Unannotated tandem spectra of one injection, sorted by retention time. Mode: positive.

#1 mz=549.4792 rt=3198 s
123.0996: 0.360
125.1286: 0.411
139.1412: 0.289
193.2267: 0.349
211.2446: 0.468
212.0909: 0.301
221.1913: 0.343
237.2670: 0.974
238.2663: 0.315
239.2403: 1.000
265.2680: 0.772
313.2678: 0.614
337.3578: 0.520
353.1881: 0.320
415.3984: 0.363
437.2475: 0.328
519.6261: 0.883
528.2307: 0.434

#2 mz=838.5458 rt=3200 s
208.0192: 0.107
229.1191: 0.298
233.1364: 0.366
460.3623: 0.154
462.2597: 0.419
464.4702: 0.262
468.3242: 0.193
541.3636: 0.113
603.7788: 0.704
653.5306: 0.771
654.2295: 0.337
714.5504: 0.172
740.5463: 0.152
776.6628: 0.066
779.4260: 1.000
795.1753: 0.194
811.5560: 0.087
821.3488: 0.168

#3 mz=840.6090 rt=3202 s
184.1015: 0.121
339.4123: 0.052
558.3663: 0.115
586.4354: 0.038
629.3625: 0.040
653.7033: 0.142
654.7289: 0.172
655.5919: 1.000
657.3684: 0.052
699.6323: 0.262
714.4675: 0.034
755.5349: 0.031
780.9025: 0.049
781.5385: 0.150
782.7579: 0.132
803.4193: 0.033
822.7037: 0.490
823.7957: 0.119

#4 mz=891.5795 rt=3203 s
267.1935: 0.153
421.3755: 0.211
581.3409: 0.439
583.3367: 0.462
593.5077: 0.262
607.1044: 0.578
619.2813: 0.085
631.6331: 1.000
638.7562: 0.201
648.2019: 0.198
653.6295: 0.275
733.5865: 0.162
736.9543: 0.453
831.5681: 0.427
834.1135: 0.122
860.6755: 0.633
873.6500: 0.655

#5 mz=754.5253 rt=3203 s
95.0843: 0.072
97.0999: 0.025
109.0997: 0.042
121.0995: 0.042
123.1152: 0.029
124.9980: 0.025
135.1149: 0.033
146.9796: 1.000
184.0705: 0.403
185.0740: 0.025
237.2180: 0.024
439.2153: 0.035
441.2316: 0.027
549.4796: 0.238
571.4606: 0.156

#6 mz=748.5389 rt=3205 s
184.0303: 0.555
185.0777: 0.100
186.0712: 0.022
360.3743: 0.025
362.2668: 0.033
364.3398: 0.032
390.4697: 0.026
552.7290: 0.028
563.6404: 1.000
607.7637: 0.020
612.6267: 0.022
649.5912: 0.022
688.7584: 0.050
730.6443: 0.042
740.0011: 0.024

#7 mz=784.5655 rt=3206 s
183.9925: 1.000
184.9938: 0.265
186.0215: 0.088
601.6688: 0.024
725.5559: 0.118

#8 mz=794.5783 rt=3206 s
167.0825: 0.026
184.0533: 1.000
329.6703: 0.028
374.2500: 0.047
391.3221: 0.030
463.3514: 0.133
504.3127: 0.145
508.2647: 0.027
601.5785: 0.072
611.4025: 0.144
614.7224: 0.058
632.7454: 0.040
698.7107: 0.091
735.5288: 0.192
770.4669: 0.108
780.3965: 0.056

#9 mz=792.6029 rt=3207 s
184.0474: 1.000
493.9630: 0.048
691.6113: 0.033
694.7073: 0.092
733.7670: 0.144
774.4463: 0.089
781.6255: 0.040

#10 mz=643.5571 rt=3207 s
91.0530: 0.190
93.0687: 0.632
95.0843: 0.919
97.0999: 0.313
105.0684: 0.169
107.0841: 0.446
109.0997: 0.567
111.1153: 0.138
119.0839: 0.124
121.0995: 0.453
123.1152: 0.270
133.0993: 0.125
135.1149: 0.335
137.1305: 0.112
149.1302: 0.117
191.1764: 0.246
285.2539: 0.108
643.5560: 1.000

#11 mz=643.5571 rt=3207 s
145.1471: 0.074
159.1694: 0.067
173.0807: 0.092
189.1761: 0.097
191.1837: 0.168
203.1314: 0.122
243.1798: 0.089
261.1735: 0.087
267.3206: 0.214
285.2597: 0.461
303.2104: 0.175
323.3086: 0.073
341.2805: 0.671
345.3073: 0.068
353.3162: 0.076
359.2956: 1.000
551.6066: 0.085
569.6945: 0.097

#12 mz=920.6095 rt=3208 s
264.9938: 0.197
317.1822: 0.182
395.1747: 0.101
465.3301: 0.222
494.0665: 0.140
575.7604: 0.236
602.5109: 0.119
628.7259: 0.406
632.6311: 0.326
665.3938: 0.180
682.0018: 0.101
832.5638: 0.162
876.7607: 0.216
890.2766: 0.141
902.7211: 1.000
903.4884: 0.844
917.3723: 0.467

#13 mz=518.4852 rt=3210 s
250.2498: 0.134
262.2494: 1.000
280.2599: 0.188

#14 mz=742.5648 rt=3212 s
184.1485: 1.000
346.4149: 0.023
403.4458: 0.044
560.5751: 0.070
598.1663: 0.048
605.5469: 0.050
606.7742: 0.075
607.7158: 0.053
683.4667: 0.083
726.9684: 0.088

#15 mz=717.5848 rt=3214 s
184.0005: 1.000
185.0132: 0.040
575.6705: 0.054
576.5601: 0.542
699.5667: 0.124

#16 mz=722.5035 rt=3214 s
91.0531: 0.123
93.0686: 0.139
95.0843: 0.117
105.0685: 0.103
107.0841: 0.104
117.0683: 0.102
119.0839: 0.164
121.0995: 0.103
129.0529: 0.134
131.0838: 0.156
133.0993: 0.099
145.0990: 0.100
184.0705: 1.000
185.0742: 0.189
201.1607: 0.106
266.2803: 0.216
359.2531: 0.896
364.2562: 0.392

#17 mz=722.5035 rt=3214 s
184.0542: 0.141
185.0238: 0.038
266.2241: 0.025
359.2471: 0.262
361.2166: 0.020
362.2746: 0.042
364.2441: 1.000
597.5656: 0.074
598.5683: 0.317
704.5393: 0.185
705.4984: 0.021

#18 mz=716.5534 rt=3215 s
184.0899: 1.000
434.4768: 0.030
575.6693: 0.349
576.5358: 0.027
692.2946: 0.054

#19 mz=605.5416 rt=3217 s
93.0686: 0.053
95.0843: 0.491
97.0999: 0.222
107.0840: 0.038
109.0997: 0.336
111.1153: 0.116
121.0995: 0.141
123.1152: 0.167
135.1149: 0.138
137.1305: 0.068
149.1302: 0.082
151.1458: 0.047
163.1460: 0.041
165.1614: 0.043
247.2383: 0.081
265.2488: 0.200
267.2638: 0.079
605.5414: 1.000

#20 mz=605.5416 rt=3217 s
135.0963: 0.065
137.0632: 0.072
149.1414: 0.062
163.2004: 0.037
165.1381: 0.068
249.3014: 0.074
251.2453: 0.032
265.2351: 1.000
267.2313: 0.373
303.2654: 0.029
321.2581: 0.394
323.2627: 0.033
325.4000: 0.023
341.3749: 0.085
531.5845: 0.253
549.5733: 0.021

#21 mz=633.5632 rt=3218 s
93.0687: 0.097
95.0842: 0.705
96.0876: 0.305
97.0999: 0.212
98.1033: 0.084
107.0840: 0.100
109.0996: 0.467
110.1030: 0.190
111.1153: 0.090
121.0994: 0.160
122.1027: 0.093
123.1151: 0.203
124.1183: 0.117
135.1149: 0.122
136.1182: 0.076
137.1302: 0.102
138.1337: 0.057
633.5623: 1.000

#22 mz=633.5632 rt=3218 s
136.1637: 0.339
148.0438: 0.170
149.9973: 0.155
151.8472: 0.084
166.2028: 0.060
189.1408: 0.168
190.1905: 0.112
251.3112: 0.200
264.1661: 0.270
269.2465: 0.222
292.2749: 0.284
305.7326: 0.383
349.3481: 1.000
460.6706: 0.374
559.5612: 0.234
577.5628: 0.142
580.3998: 0.065

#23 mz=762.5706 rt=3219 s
124.9981: 0.035
184.0706: 1.000
185.0741: 0.165
186.0748: 0.171
187.0784: 0.040

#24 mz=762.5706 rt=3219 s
184.0024: 1.000
185.1585: 0.178
186.0685: 0.166
187.1035: 0.034
577.6199: 0.048
621.4573: 0.033
664.6594: 0.025
703.4113: 0.085
744.5956: 0.108

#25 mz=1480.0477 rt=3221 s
720.6071: 0.724
721.6065: 0.758
722.5972: 0.137
733.6992: 0.047
734.5913: 0.086
735.6464: 0.130
746.6769: 0.052
747.7300: 0.075
758.6077: 0.790
759.5726: 1.000
760.6466: 0.226
772.6979: 0.096
773.6305: 0.154
903.7499: 0.040
941.6628: 0.047
942.6910: 0.042
1420.2117: 0.040
1421.1479: 0.050

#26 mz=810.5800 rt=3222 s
184.0031: 1.000
185.0226: 0.220
186.1759: 0.040
439.1578: 0.062
521.5500: 0.079
527.2794: 0.088
537.5228: 0.038
611.5706: 0.313
625.5692: 0.198
723.7491: 0.049
751.4264: 0.107
792.6820: 0.089

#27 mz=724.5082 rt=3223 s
184.9599: 0.092
359.2500: 0.175
360.2116: 0.520
364.3980: 0.746
365.3354: 1.000
366.3306: 0.398
417.3368: 0.170
422.4960: 0.215
442.4146: 0.070
583.9503: 0.085
598.6351: 0.486
600.5421: 0.260
626.7333: 0.210
665.6450: 0.190
692.6830: 0.317
696.8286: 0.051
705.8036: 0.224
706.6876: 0.341

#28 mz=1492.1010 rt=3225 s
732.6006: 0.724
733.6133: 0.918
734.6210: 0.245
746.6647: 0.135
747.6875: 0.136
748.6852: 0.046
758.5756: 0.771
759.6050: 1.000
760.6232: 0.320
772.6239: 0.117
773.6057: 0.149
774.7222: 0.049
915.6471: 0.051
916.7061: 0.055
941.5485: 0.039
942.6227: 0.033
1432.1609: 0.053
1433.1407: 0.062

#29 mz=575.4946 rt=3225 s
93.0687: 0.318
95.0843: 1.000
97.0999: 0.600
107.0841: 0.281
109.0997: 0.620
111.1153: 0.300
121.0995: 0.889
123.1152: 0.331
135.1149: 0.870
137.1305: 0.207
149.1303: 0.388
153.1251: 0.110
163.1458: 0.137
219.2074: 0.146
237.2178: 0.293
247.2383: 0.125
265.2488: 0.267
575.4949: 0.777

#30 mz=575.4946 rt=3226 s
120.9987: 0.122
135.1282: 0.315
147.0841: 0.165
238.2510: 0.319
239.2747: 0.189
247.1563: 0.590
263.2308: 0.300
265.3041: 1.000
266.2588: 0.236
279.3353: 0.155
293.3270: 0.322
319.3246: 0.365
320.2787: 0.204
321.3739: 0.528
339.3781: 0.448
477.4461: 0.238
501.7802: 0.157
558.4434: 0.138

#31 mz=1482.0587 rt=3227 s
720.6607: 0.288
721.6630: 0.709
722.5822: 0.601
723.5806: 0.358
734.7664: 0.109
735.7218: 0.118
736.6642: 0.111
758.6481: 0.292
759.6727: 1.000
760.6542: 0.874
761.7676: 0.614
762.7386: 0.174
766.8160: 0.086
773.7124: 0.134
774.7721: 0.166
905.6757: 0.130
1422.2233: 0.082
1423.1700: 0.106

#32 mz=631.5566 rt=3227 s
93.0687: 0.074
95.0844: 0.607
97.1000: 0.219
107.0841: 0.080
109.0998: 0.453
111.1154: 0.101
121.0996: 0.161
123.1152: 0.226
133.0994: 0.051
135.1149: 0.133
137.1306: 0.095
151.1462: 0.051
175.1454: 0.053
177.1614: 0.048
267.2646: 0.071
273.2531: 0.054
291.2639: 0.058
631.5568: 1.000

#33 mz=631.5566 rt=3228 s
147.1256: 0.081
161.1067: 0.072
175.1314: 0.084
177.1811: 0.093
179.1340: 0.082
189.1373: 0.079
191.2045: 0.112
217.2528: 0.071
249.2170: 0.116
263.2702: 0.083
267.1747: 0.333
273.2633: 0.328
291.2231: 0.296
301.1860: 0.071
341.3637: 0.504
347.2410: 1.000
557.6027: 0.211
575.7303: 0.111

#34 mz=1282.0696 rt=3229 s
673.1255: 0.294
701.0962: 1.000
1265.1166: 0.695

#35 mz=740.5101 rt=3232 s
91.0531: 0.022
95.0844: 0.044
105.0686: 0.020
109.0998: 0.027
119.0841: 0.035
121.0997: 0.020
133.0994: 0.026
164.0061: 0.020
184.0707: 0.688
203.1766: 0.071
239.2336: 0.045
269.2228: 0.029
313.2696: 0.476
330.2750: 0.040
361.2693: 0.021
367.2805: 0.027
599.4948: 1.000

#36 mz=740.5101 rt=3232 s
183.9569: 0.289
313.3192: 0.021
599.5725: 1.000
680.4741: 0.035
681.6215: 0.071
696.5997: 0.102
697.5366: 0.044

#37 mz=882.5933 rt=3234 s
104.1056: 0.074
145.9769: 0.021
184.0706: 1.000
306.0022: 0.027
307.0021: 0.024
308.0009: 0.114
308.0612: 0.225
408.0089: 0.020
478.3224: 0.061
502.3232: 0.158
504.3382: 0.054
568.3329: 0.021
575.4986: 0.038
599.4863: 0.024
605.2154: 0.023
809.4474: 0.022
834.7241: 0.022

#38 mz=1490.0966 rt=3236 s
706.5844: 0.026
731.9015: 0.051
732.5996: 0.801
746.7104: 0.136
758.5898: 1.000
759.7000: 0.021
772.6298: 0.125
784.6022: 0.022
915.7052: 0.042
941.5897: 0.070
1431.2120: 0.052

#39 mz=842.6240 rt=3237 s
184.0903: 1.000
261.2343: 0.021
401.2882: 0.021
478.3320: 0.034
527.2728: 0.039
742.6022: 0.025
780.7496: 0.026
782.6292: 0.067
783.5933: 0.067
824.7395: 0.097
833.2625: 0.039

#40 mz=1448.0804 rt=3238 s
690.5418: 0.820
704.5859: 0.110
758.5752: 1.000
772.5940: 0.145
873.6798: 0.039
941.7183: 0.084
1388.9183: 0.059

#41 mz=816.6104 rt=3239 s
184.0612: 1.000
280.7012: 0.153
358.3055: 0.086
425.2785: 0.071
491.4810: 0.145
543.6784: 0.049
552.5887: 0.163
553.3805: 0.093
611.6890: 0.102
629.5033: 0.115
631.5765: 0.560
718.6694: 0.179
756.5144: 0.229
757.5168: 0.999
758.5778: 0.076
798.7457: 0.502

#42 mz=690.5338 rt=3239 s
184.0607: 1.000
234.1015: 0.073
322.3336: 0.033
351.0571: 0.049
393.8185: 0.029
406.4033: 0.030
450.3633: 0.271
451.4259: 0.120
481.3439: 0.047
565.9891: 0.021

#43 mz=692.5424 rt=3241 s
183.8464: 0.308
185.0539: 0.584
252.2172: 0.562
276.2234: 0.162
300.1684: 0.179
332.1754: 0.272
353.2852: 0.356
386.2798: 0.280
397.3870: 0.283
408.3325: 0.744
554.2556: 0.242
665.6931: 0.658
674.5872: 0.898
675.7100: 1.000
682.9951: 0.159

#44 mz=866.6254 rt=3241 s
184.1482: 0.319
284.2221: 0.155
311.1158: 0.131
383.2575: 0.366
446.1147: 0.154
586.5511: 0.121
592.8253: 0.154
640.5319: 0.183
649.3281: 0.168
682.4370: 0.304
684.6150: 0.324
807.7885: 0.307
808.7360: 1.000
811.4268: 0.143
837.4062: 0.432
846.1881: 0.175
858.0454: 0.372
860.3546: 0.220

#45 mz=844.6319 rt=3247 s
183.9664: 1.000
185.0338: 0.390
185.9850: 0.166
309.3279: 0.055
473.1758: 0.039
562.3882: 0.050
564.1104: 0.089
579.6260: 0.038
621.3776: 0.059
658.7358: 0.046
659.7212: 0.515
661.3915: 0.053
677.5719: 0.041
746.5415: 0.060
757.4246: 0.098
785.6637: 0.109
786.6281: 0.118
826.8129: 0.244

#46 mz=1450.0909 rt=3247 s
690.5756: 0.715
691.6085: 0.796
692.5826: 0.156
704.6265: 0.100
705.5968: 0.095
758.6354: 0.782
759.5901: 1.000
760.5978: 0.196
772.6259: 0.119
773.6137: 0.146
774.6688: 0.032
873.6803: 0.040
874.6135: 0.053
941.7411: 0.091
942.8475: 0.078
943.7062: 0.031
1390.1305: 0.086
1390.9988: 0.028

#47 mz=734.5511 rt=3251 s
184.0114: 1.000
185.0974: 0.195
186.0361: 0.046
552.4891: 0.039
624.3549: 0.056
715.7094: 0.035
726.1244: 0.091

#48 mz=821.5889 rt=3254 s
124.9974: 0.021
184.0704: 1.000
185.0741: 0.167
186.0750: 0.061
638.4206: 0.114
765.3721: 0.132
766.3791: 0.023

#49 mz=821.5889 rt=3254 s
184.0334: 0.385
185.1039: 0.324
467.4042: 0.208
500.3391: 0.119
543.5829: 0.146
550.5105: 0.118
593.4637: 0.136
634.5271: 0.104
637.5659: 0.182
638.5341: 0.696
639.4223: 0.252
675.9379: 0.136
723.7405: 0.385
762.5009: 0.322
763.6746: 0.622
765.4578: 1.000
766.6130: 0.136
789.5179: 0.141

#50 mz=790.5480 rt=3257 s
184.0580: 0.698
352.4180: 0.032
480.4731: 0.059
491.4020: 0.032
526.2391: 0.050
550.5268: 0.222
605.6403: 1.000
607.1443: 0.021
649.5809: 0.334
692.7717: 0.024
731.6798: 0.219
747.3353: 0.057

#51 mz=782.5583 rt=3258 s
184.0552: 1.000
496.3675: 0.147
542.2505: 0.284
723.6771: 0.438
766.7521: 0.180

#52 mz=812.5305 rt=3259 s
184.1163: 0.727
208.0141: 0.304
208.9521: 0.096
212.0346: 0.074
605.6522: 0.345
627.6247: 0.127
650.2719: 0.167
671.6541: 0.050
689.4934: 0.172
714.8275: 0.302
725.7664: 0.218
726.6470: 0.091
752.8149: 0.182
753.5940: 1.000
769.5040: 0.245
774.1984: 0.117
794.8121: 0.248
807.2731: 0.057

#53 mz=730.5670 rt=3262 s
183.9998: 1.000
412.3543: 0.027
437.2232: 0.023
515.6666: 0.025
547.5061: 0.025
573.6945: 0.028
606.5783: 0.068
641.6510: 0.031
671.4908: 0.213
712.7664: 0.027

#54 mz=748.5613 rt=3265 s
165.9090: 0.025
184.0721: 1.000
185.0277: 0.175
186.1705: 0.160
482.2740: 0.074
497.0323: 0.076
565.5353: 0.088
608.3150: 0.035
613.4962: 0.202
625.7493: 0.046

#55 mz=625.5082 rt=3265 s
91.0531: 0.367
93.0687: 0.286
95.0844: 0.551
97.1000: 0.202
105.0685: 0.281
107.0841: 0.200
109.0998: 0.332
119.0840: 0.374
121.0996: 0.403
131.0837: 0.154
133.0993: 0.292
135.1149: 0.298
147.1147: 0.133
149.1303: 0.153
203.1764: 0.245
265.2490: 0.179
339.2845: 1.000
625.5099: 0.316

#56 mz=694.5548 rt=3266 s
124.9981: 0.052
184.0706: 1.000
185.0742: 0.262
186.0748: 0.112

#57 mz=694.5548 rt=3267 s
184.0697: 1.000
185.1553: 0.212
186.0505: 0.302
327.1035: 0.059
378.4533: 0.114
406.4471: 0.058
451.2278: 0.079
455.3580: 0.111
616.3666: 0.030
658.2625: 0.040
678.9481: 0.082
682.1223: 0.133

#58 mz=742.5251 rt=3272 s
166.0117: 0.029
184.0795: 1.000
185.1094: 0.045
383.4289: 0.034
403.4822: 0.071
460.2859: 0.133
475.5035: 0.054
601.6249: 0.308
607.5466: 0.108
682.8969: 0.128

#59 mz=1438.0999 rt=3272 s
690.5883: 0.108
691.5939: 0.122
692.6138: 1.000
693.6328: 0.024
705.7739: 0.033
706.6209: 0.121
746.6075: 0.822
747.5942: 0.148
748.6449: 0.023
760.7220: 0.180
761.6696: 0.036
875.6603: 0.026
929.6497: 0.106
1379.2562: 0.055

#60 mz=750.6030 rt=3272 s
91.0529: 0.021
95.0843: 0.025
97.1000: 0.047
119.0839: 0.021
184.0704: 1.000
185.0740: 0.310
186.0748: 0.333
187.0787: 0.068
361.2613: 0.024
495.2875: 0.020
601.4920: 0.021
652.4720: 0.027

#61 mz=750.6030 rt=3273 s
184.0583: 1.000
185.0238: 0.384
186.1196: 0.439
186.9535: 0.082
504.5822: 0.084
509.4551: 0.042
609.6340: 0.066
650.7845: 0.092
652.6302: 0.077
666.4561: 0.084
690.0907: 0.038
695.5626: 0.032
731.6014: 0.136
732.9832: 0.059
734.5841: 0.054
738.2100: 0.050
742.0438: 0.122

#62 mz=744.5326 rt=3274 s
184.1317: 0.880
185.1691: 0.057
421.4380: 0.032
460.5159: 0.043
461.2431: 0.050
602.6500: 0.042
603.6917: 0.030
607.6450: 0.083
625.6179: 0.032
647.6396: 1.000
735.7216: 0.036

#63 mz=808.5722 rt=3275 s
184.0557: 0.302
264.2180: 0.035
471.5383: 0.021
522.3904: 0.023
616.8295: 0.040
628.6405: 1.000
630.7330: 0.057
646.7500: 0.480
749.5586: 0.069

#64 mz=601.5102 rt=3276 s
93.0687: 0.262
95.0844: 1.000
97.1000: 0.300
107.0842: 0.255
109.0998: 0.610
111.1154: 0.155
121.0996: 0.462
123.1152: 0.326
133.0994: 0.146
135.1150: 0.429
137.1306: 0.142
147.1147: 0.111
149.1303: 0.216
163.1460: 0.124
247.2385: 0.114
263.2333: 0.170
265.2490: 0.208
601.5106: 0.597

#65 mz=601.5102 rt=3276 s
135.1022: 0.154
149.1509: 0.147
151.1841: 0.107
163.1142: 0.289
175.1876: 0.155
177.2183: 0.087
245.2853: 0.192
247.2724: 0.173
249.2251: 0.081
261.2374: 0.068
263.1861: 1.000
301.3126: 0.095
319.2555: 0.871
321.3228: 0.331
339.4071: 0.097
509.6158: 0.082
527.4384: 0.383
545.5909: 0.149

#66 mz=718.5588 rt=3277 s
180.9341: 0.029
184.0397: 1.000
185.0928: 0.158
185.9409: 0.029
326.2173: 0.048
377.1917: 0.020
380.1245: 0.071
401.1967: 0.055
450.5181: 0.034
476.2548: 0.150
477.2939: 0.027
480.4633: 0.074
481.4479: 0.080
519.3593: 0.044
577.4285: 0.027
591.6923: 0.046
658.5138: 0.088

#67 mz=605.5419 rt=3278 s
93.0688: 0.135
95.0844: 1.000
97.1000: 0.479
107.0842: 0.120
109.0998: 0.699
111.1154: 0.284
121.0995: 0.404
123.1153: 0.319
135.1150: 0.390
137.1306: 0.123
149.1303: 0.185
151.1459: 0.082
163.1457: 0.072
165.1615: 0.060
247.2386: 0.131
265.2490: 0.249
267.2648: 0.085
605.5417: 0.910

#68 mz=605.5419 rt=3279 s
135.1285: 0.045
137.0839: 0.050
149.1530: 0.079
151.1179: 0.056
163.0833: 0.046
165.1675: 0.085
205.1599: 0.034
247.2557: 0.138
249.2201: 0.055
265.2896: 1.000
266.2179: 0.155
267.3014: 0.361
268.3004: 0.031
321.3169: 0.246
341.3344: 0.138
531.7258: 0.120
532.6130: 0.070
549.6968: 0.040

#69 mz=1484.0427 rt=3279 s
601.5276: 1.000
602.5415: 0.022
692.5627: 0.333
693.5799: 0.288
694.5652: 0.032
706.6293: 0.044
707.7119: 0.034
716.6315: 0.026
742.5329: 0.788
768.6578: 0.030
790.6056: 0.185
791.5923: 0.290
792.6442: 0.150
804.6329: 0.035
805.6461: 0.041
806.5967: 0.026
973.7620: 0.026
974.7479: 0.046

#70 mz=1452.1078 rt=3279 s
692.5895: 1.000
693.5874: 0.976
694.6063: 0.174
706.6016: 0.129
707.6487: 0.125
746.5616: 0.049
758.6105: 0.689
759.5897: 0.824
760.6473: 0.209
772.6054: 0.147
773.6057: 0.174
774.5797: 0.040
876.7454: 0.044
941.6842: 0.087
942.6622: 0.134
943.6980: 0.033
1392.0476: 0.093
1393.0891: 0.048

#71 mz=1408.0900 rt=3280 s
690.6251: 0.025
692.5790: 1.000
693.4493: 0.033
706.6711: 0.110
716.6028: 0.706
717.6687: 0.043
730.6377: 0.119
875.6543: 0.059
899.6730: 0.087
1349.0635: 0.044

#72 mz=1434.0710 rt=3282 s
690.6117: 0.030
692.6475: 0.891
693.6261: 0.051
706.5712: 0.161
716.5499: 0.532
717.5762: 0.781
718.5737: 0.228
730.6904: 0.047
731.6636: 0.111
740.6605: 0.027
742.5384: 1.000
743.6699: 0.060
756.5381: 0.153
875.6903: 0.060
900.7491: 0.026
901.8270: 0.041
925.6205: 0.092
1375.1609: 0.109

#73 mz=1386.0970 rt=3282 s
692.6562: 0.831
693.6304: 1.000
694.6023: 0.287
706.6217: 0.116
707.6556: 0.153
708.6206: 0.046
875.6205: 0.047
876.7000: 0.081
877.8042: 0.030
1326.2103: 0.034
1327.2429: 0.035

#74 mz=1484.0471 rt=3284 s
601.5582: 0.738
602.5758: 1.000
603.5972: 0.485
692.6218: 0.237
693.6737: 0.190
694.7058: 0.081
702.5872: 0.032
706.7010: 0.043
707.6643: 0.048
716.6980: 0.058
742.5792: 0.416
743.5532: 0.860
744.6805: 0.492
768.6896: 0.076
791.4620: 0.058
792.6796: 0.220
793.6343: 0.241
794.5466: 0.079

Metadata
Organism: Homo sapiens
Instrument: LTQ Orbitrap Velos
Material: cultured lung cells, lipid extract
Extract: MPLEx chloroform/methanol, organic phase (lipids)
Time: 36 h
Method: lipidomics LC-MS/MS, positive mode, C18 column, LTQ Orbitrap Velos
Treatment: pandemic H1N1 influenza virus (Cal04)
Strain: Calu-3
Dataset: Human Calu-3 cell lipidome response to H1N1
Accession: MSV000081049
